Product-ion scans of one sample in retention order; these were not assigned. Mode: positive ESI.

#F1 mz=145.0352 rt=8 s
Mass|I
84.960|1000
99.044|41
102.970|240
120.981|110
121.966|72
122.019|345

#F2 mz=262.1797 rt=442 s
Mass|I
58.066|279
80.948|85
90.977|1000
262.180|963

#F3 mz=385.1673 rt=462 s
Mass|I
131.000|239
140.985|525
143.000|276
155.000|351
157.016|204
167.000|363
169.016|366
170.995|278
174.990|521
177.021|240
181.016|217
183.032|217
186.990|330
189.006|1000
191.000|206
205.016|222
209.011|294
211.027|334

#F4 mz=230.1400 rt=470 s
Mass|I
67.074|40
69.908|37
80.948|45
118.949|224
119.957|49
120.965|176
121.973|280
136.959|80
141.113|40
144.989|45
148.087|103
165.963|395
183.973|46
184.889|289
230.140|1000

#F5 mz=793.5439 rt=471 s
Mass|I
63.989|55
64.969|74
85.071|76
86.097|829
100.901|74
146.982|471
167.979|103
184.073|1000
185.174|66
277.920|86
369.135|96
542.492|644
666.478|390
725.554|427

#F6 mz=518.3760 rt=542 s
Mass|I
57.070|31
249.066|64
305.129|426
361.194|1000
362.197|109
417.255|572
418.259|58
473.318|429
474.321|49

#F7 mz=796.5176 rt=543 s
Mass|I
86.097|494
91.925|62
91.930|85
100.031|44
116.002|55
121.081|49
146.982|190
162.956|235
184.074|1000

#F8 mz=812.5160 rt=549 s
Mass|I
86.097|73
124.938|371
167.980|1000
176.992|73
184.074|92
185.990|249
226.023|64
349.212|102
413.931|63
437.217|72
463.224|87
485.203|84
528.240|109
559.006|69
599.725|80
812.516|339

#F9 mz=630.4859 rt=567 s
Mass|I
90.977|220
91.929|55
158.964|193
179.122|39
226.952|55
264.268|150
315.047|37
327.810|41
464.537|40
549.749|40
630.486|1000
